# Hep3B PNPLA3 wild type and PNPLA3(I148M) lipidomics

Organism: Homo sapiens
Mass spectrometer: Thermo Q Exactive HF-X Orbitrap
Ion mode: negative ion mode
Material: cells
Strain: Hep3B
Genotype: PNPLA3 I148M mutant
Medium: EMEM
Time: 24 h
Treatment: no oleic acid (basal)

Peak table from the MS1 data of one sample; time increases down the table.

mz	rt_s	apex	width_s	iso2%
762.443	652	2.5e5	9	-
768.683	652	1.8e5	6	-
1552.036	653	1.6e5	9	72
750.151	653	8.7e4	10	-
662.478	656	3.1e5	7	-
713.561	656	2.1e5	6	-
847.537	656	1.5e5	5	-
1479.111	656	1.4e5	11	-
1582.100	656	1.2e5	14	-
793.534	656	2.1e5	13	-
214.479	657	3.0e5	16	-
1082.682	657	2.1e5	4	-
890.526	657	1.6e5	7	-
1576.070	658	2.4e5	20	-
912.521	659	1.9e5	20	-
777.955	660	2.0e5	6	-
1641.096	661	2.6e5	5	-
1570.085	661	2.4e5	9	-
928.607	662	3.1e5	11	-
841.576	662	2.6e5	14	-
1532.086	662	1.7e5	6	-
860.502	662	1.2e5	9	-
761.533	663	3.0e5	12	-
1587.132	663	2.3e5	12	-
206.640	663	2.1e5	11	-
777.155	663	2.1e5	14	-
820.669	663	1.8e5	8	-
206.891	663	1.2e5	7	-
776.437	664	3.1e5	18	-
819.680	664	2.8e5	10	-
956.521	664	2.1e5	12	-
816.531	664	2.0e5	7	-
206.646	664	1.9e5	10	-
771.267	664	1.6e5	10	-
206.896	664	1.2e5	6	-
747.615	665	2.0e5	15	-
843.554	665	1.8e5	7	-
937.584	665	1.7e5	9	-
1627.094	665	1.6e5	8	-
768.547	666	2.7e5	9	-
782.533	666	2.3e5	7	-
783.907	666	1.6e5	10	-
1420.040	667	2.3e5	7	-
827.999	667	1.8e5	8	-
777.940	667	1.7e5	4	-
685.482	668	2.6e5	19	-
1626.094	668	2.2e5	11	-
793.560	668	2.0e5	9	-
701.585	668	1.6e5	27	-
756.479	669	1.9e5	7	-
711.497	669	1.5e5	5	-
811.534	670	1.5e5	7	-
860.546	670	3.1e5	8	-
776.958	670	1.9e5	5	-
1566.073	671	3.2e5	8	58
1616.085	671	2.3e5	10	-
300.096	671	9.4e4	5	-
856.512	672	3.1e5	6	-
874.556	672	2.2e5	11	-
727.648	672	1.4e5	7	-
1593.093	673	2.3e5	13	-
1446.052	673	2.1e5	10	-
1574.040	673	1.9e5	5	-
439.416	673	1.4e5	14	-
732.695	674	2.8e5	9	-
1454.022	674	2.4e5	8	-
689.561	675	2.5e5	10	-
868.465	676	3.1e5	5	-
715.548	676	1.7e5	7	-
900.569	676	1.6e5	7	-
747.614	677	2.7e5	11	-
303.233	677	1.4e5	9	-
899.566	678	2.7e5	11	-
1527.044	678	2.4e5	11	-
764.150	679	2.2e5	6	-
1647.073	680	3.0e5	4	-
221.638	680	2.2e5	7	-
1015.508	681	3.2e5	4	-
1634.072	681	3.2e5	4	-
221.394	681	3.1e5	7	-
770.722	681	3.1e5	8	-
758.400	681	2.7e5	9	-
1601.062	681	2.0e5	10	-
765.133	681	1.9e5	10	-
325.184	681	1.9e5	34	-
232.931	682	2.7e5	6	-
802.979	682	2.6e5	9	-
1526.040	682	2.3e5	8	-
744.545	682	2.2e5	18	-
809.229	682	2.2e5	13	-
1674.067	682	1.9e5	5	-
302.833	682	1.8e5	21	-
200.640	682	1.7e5	14	-
200.645	682	1.6e5	14	-
806.573	683	3.2e5	17	-
229.937	683	2.5e5	4	-
673.481	684	1.4e5	7	-
894.482	684	2.3e5	8	-
731.622	684	2.2e5	11	-
226.978	684	2.1e5	10	-
1481.042	684	1.2e5	9	-
793.545	685	2.2e5	10	-
789.537	685	1.6e5	7	-
1299.778	686	1.9e5	6	-
845.535	686	1.8e5	19	-
803.476	686	1.8e5	5	-
727.648	686	1.5e5	8	-
1535.106	687	2.1e5	8	-
938.536	687	1.4e5	11	-
302.829	687	1.2e5	13	-
815.507	687	1.1e5	8	-
1544.087	687	9.1e4	16	-
1586.136	688	3.2e5	12	54
894.548	688	1.1e5	16	-
806.496	688	9.1e4	7	-
932.519	689	1.6e5	11	-
1500.090	689	1.4e5	13	-
711.498	689	1.3e5	13	-
844.467	689	1.2e5	14	-
782.638	689	1.1e5	7	-
835.571	689	8.9e4	12	-
1507.059	689	8.0e4	6	-
796.965	689	7.7e4	8	-
770.568	689	7.5e4	27	-
1472.069	690	3.0e5	11	41
1612.147	690	1.5e5	8	-
1447.056	690	8.3e4	6	-
455.411	691	9.8e4	30	-
1431.025	691	6.4e4	4	-
856.511	692	6.6e4	9	-
718.522	692	6.6e4	4	-
1566.069	692	6.4e4	8	-
1499.087	693	2.9e5	12	-
815.564	693	2.7e5	16	-
850.484	693	9.9e4	14	-
313.239	693	7.6e4	37	-
482.336	693	5.0e4	11	-
1568.087	694	2.6e5	10	62
777.632	694	2.2e5	27	-
1457.039	694	9.9e4	5	-
1592.085	694	9.8e4	11	-
1574.040	694	8.2e4	5	-
297.153	694	7.8e4	59	-
715.612	694	7.8e4	10	-
1623.063	694	7.6e4	3	-
202.633	694	7.4e4	8	-
594.511	694	6.7e4	5	-
901.503	694	6.7e4	8	-
824.486	694	6.3e4	5	-
499.436	694	5.3e4	13	-
1552.056	695	2.5e5	6	50
742.632	695	1.1e5	11	-
723.498	695	9.6e4	7	-
746.434	695	8.3e4	7	-
219.878	695	8.0e4	18	-
812.582	695	7.5e4	9	-
220.877	695	7.5e4	18	-
233.930	695	6.0e4	10	-
214.475	696	1.9e5	24	-
1594.104	696	1.7e5	9	43
740.889	696	1.0e5	9	-
236.105	696	7.9e4	17	-
202.637	696	7.0e4	5	-
1576.051	696	6.2e4	3	-
440.419	696	4.6e4	8	-
878.517	697	2.1e5	9	-
899.567	697	1.7e5	7	-
894.483	697	1.6e5	10	-
1482.054	697	1.6e5	6	-
900.499	697	1.6e5	9	-
740.154	697	1.3e5	8	-
299.919	697	1.2e5	11	-
860.583	697	1.1e5	9	-
1503.044	697	9.6e4	7	-
294.179	697	7.7e4	7	-
297.162	697	5.3e4	5	-
735.582	698	1.5e5	11	-
890.592	698	1.4e5	13	-
870.482	698	1.3e5	8	-
814.502	698	7.3e4	5	-
748.618	698	4.5e4	5	-
876.499	698	1.4e5	9	-
1542.071	698	9.1e4	8	-
904.532	698	9.0e4	4	-
1578.069	698	7.0e4	6	-
858.525	699	2.0e5	5	-
221.155	699	7.8e4	10	-
249.964	699	7.1e4	6	-
767.553	700	1.6e5	11	-
705.528	701	9.1e4	13	-
1556.167	702	1.2e5	5	-
1564.140	702	9.7e4	5	-
1494.132	702	7.1e4	5	-
1589.148	702	4.7e4	4	-
796.640	703	7.5e4	4	-
215.129	703	5.0e4	8	-
734.536	704	1.2e5	12	-
1529.145	704	1.1e5	8	-
787.570	704	9.1e4	13	-
1550.213	705	2.4e5	8	50
927.561	705	1.4e5	11	-
795.591	705	1.4e5	9	-
1517.144	705	1.3e5	10	-
797.207	705	1.2e5	9	-
297.244	705	5.2e4	12	-
791.082	706	1.3e5	12	-
1555.165	706	1.2e5	9	-
804.210	706	1.2e5	11	-
821.669	706	1.1e5	14	-
853.628	706	9.0e4	10	-
1588.141	706	7.3e4	4	-
805.227	706	6.4e4	5	-
1325.796	706	5.9e4	10	-
1543.165	706	2.8e5	10	39
904.608	706	1.8e5	14	-
933.579	706	1.3e5	15	-
930.622	706	8.6e4	9	-
799.027	706	6.9e4	7	-
295.228	706	4.8e4	9	-
214.479	707	1.7e5	7	-
1605.180	707	7.8e4	7	-
207.144	707	7.8e4	17	-
797.081	707	7.4e4	13	-
302.827	707	6.5e4	9	-
1574.133	708	3.0e5	15	51
1539.132	708	1.4e5	7	-
958.534	708	1.3e5	16	-
898.570	708	1.2e5	16	-
790.973	708	1.0e5	10	-
583.513	708	9.6e4	7	-
1611.144	708	8.0e4	7	-
1598.133	708	7.4e4	10	-
780.532	708	5.3e4	8	-
1612.150	709	2.0e5	10	-
790.647	709	1.9e5	9	-
899.567	709	1.8e5	10	-
1536.113	709	1.7e5	16	-
790.628	709	1.7e5	8	-
934.583	709	1.1e5	8	-
828.134	709	1.0e5	10	-
1614.158	709	9.0e4	8	-
808.550	709	6.4e4	5	-
699.496	709	6.3e4	6	-
920.565	710	2.0e5	13	-
1601.153	710	1.7e5	11	-
964.552	710	1.4e5	13	-
784.122	710	9.6e4	10	-
650.498	710	7.7e4	5	-
735.518	710	7.3e4	6	-
207.149	710	6.8e4	10	-
582.510	711	2.5e5	8	-
1637.156	711	1.2e5	10	85
1607.195	711	9.4e4	6	-
920.518	711	9.1e4	19	-
862.597	711	7.8e4	8	-
294.179	711	5.4e4	3	-
1613.154	712	1.6e5	10	-
832.588	712	1.4e5	14	-
926.537	712	1.0e5	13	-
807.553	712	9.2e4	17	-
881.603	712	7.7e4	15	-
731.541	712	3.2e5	22	-
1600.151	712	1.6e5	9	-
223.028	712	1.5e5	7	-
921.568	712	1.4e5	16	-
1563.134	712	9.9e4	23	-
790.148	712	8.9e4	9	-
1599.136	712	7.8e4	8	-
708.546	713	2.4e5	7	-
794.572	713	2.4e5	12	-
239.059	713	1.4e5	8	-
870.483	713	7.3e4	5	-
851.563	714	1.8e5	22	-
1519.137	714	7.6e4	10	-
875.566	715	3.2e5	6	-
810.567	715	3.0e5	16	-
922.579	715	2.8e5	23	-
764.459	715	2.0e5	6	-
411.384	715	1.1e5	64	-
1538.117	715	1.0e5	17	-
302.830	715	7.4e4	14	-
1548.106	716	1.9e5	10	101
937.583	716	1.3e5	5	-
1486.084	716	8.0e4	11	-
1510.084	717	2.4e5	8	74
900.498	717	1.6e5	10	-
1653.096	717	1.6e5	3	-
756.556	717	1.5e5	23	-
770.496	717	1.3e5	11	-
757.558	717	1.2e5	15	-
895.486	717	1.1e5	8	-
758.402	717	1.1e5	4	-
1506.057	717	9.2e4	5	-
241.996	717	7.2e4	31	-
1530.054	718	2.1e5	5	82
770.722	718	1.3e5	10	-
878.512	718	1.2e5	10	-
764.143	718	1.2e5	6	-
1518.134	718	9.1e4	10	-
236.105	719	9.3e4	28	-
222.878	719	8.8e4	41	-
884.564	719	2.2e5	20	-
894.482	719	1.7e5	10	-
339.200	719	9.9e4	48	-
819.587	720	2.4e5	15	-
747.615	720	2.2e5	46	-
868.598	720	1.5e5	22	-
795.586	720	8.2e4	17	-
482.336	720	6.7e4	21	-
297.243	720	5.7e4	10	-
294.179	721	8.4e4	16	-
862.598	721	7.0e4	10	-
397.369	721	6.6e4	29	-
727.600	721	6.1e4	7	-
672.498	722	1.7e5	11	-
760.550	722	1.5e5	16	-
473.283	722	1.4e5	28	-
806.555	722	8.2e4	15	-
964.551	722	6.5e4	7	-
841.626	722	6.2e4	17	-
812.581	723	6.9e4	14	-
836.583	724	2.9e5	13	-
796.512	724	2.6e5	25	-
848.546	724	2.3e5	7	-
908.564	724	1.4e5	11	-
990.565	724	4.8e4	10	-
825.635	725	3.1e5	9	-
858.485	725	9.9e4	10	-
736.551	725	8.3e4	22	-
566.516	725	8.1e4	7	-
952.550	725	7.7e4	7	-
312.172	725	5.9e4	8	-
728.600	725	5.3e4	8	-
214.474	725	1.3e5	12	-
715.612	725	8.0e4	20	-
736.585	725	7.5e4	19	-
621.521	725	7.3e4	5	-
831.648	725	6.8e4	18	-
748.613	725	6.7e4	17	-
586.630	725	6.6e4	5	-
295.228	725	6.6e4	6	-
468.451	725	6.0e4	24	-
211.097	725	4.7e4	25	-
311.223	725	3.9e4	19	-
608.507	726	9.9e4	3	-
1498.082	726	7.2e4	13	-
1563.125	726	6.3e4	4	-
866.511	726	5.8e4	5	-
474.286	726	5.6e4	13	-
798.538	726	5.1e4	17	-
861.551	727	3.1e5	6	-
668.548	727	3.1e5	8	-
888.499	727	1.6e5	7	-
696.488	727	1.4e5	7	-
701.584	727	1.3e5	29	-
882.482	727	1.2e5	7	-
1290.035	727	1.2e5	3	-
846.528	727	1.1e5	10	-
698.514	727	1.1e5	10	-
499.436	727	7.4e4	17	-
782.496	727	4.8e4	21	-
743.634	727	4.7e4	21	-
626.536	727	4.5e4	5	-
860.592	727	4.2e4	12	-
816.519	728	8.9e4	5	-
926.535	728	8.6e4	14	-
302.832	728	6.5e4	10	-
752.147	728	6.2e4	3	-
871.551	728	5.4e4	17	-
239.092	728	5.0e4	24	-
1122.715	729	2.1e5	7	-
425.400	729	1.7e5	47	-
249.978	729	1.3e5	45	-
781.548	729	1.0e5	9	-
645.450	729	6.7e4	21	-
454.435	729	6.0e4	30	-
740.564	729	5.6e4	7	-
329.233	729	3.8e4	24	-
735.519	730	2.3e5	7	-
762.600	730	2.3e5	22	-
805.666	730	1.0e5	9	-
742.632	730	9.9e4	22	-
570.510	731	1.5e5	7	-
481.463	731	1.2e5	36	-
737.678	731	1.1e5	10	-
638.498	731	1.0e5	7	-
440.419	731	6.2e4	10	-
232.931	731	6.1e4	12	-
716.617	731	3.9e4	6	-
735.581	732	1.9e5	17	-
896.499	732	1.5e5	10	-
483.442	732	1.0e5	60	-
859.590	732	6.1e4	11	-
285.207	732	5.3e4	14	-
842.515	732	5.1e4	9	-
811.621	732	4.6e4	10	-
212.910	732	4.0e4	11	-
1585.124	732	3.6e4	6	-
880.533	732	2.3e5	10	16
902.515	732	2.0e5	11	28
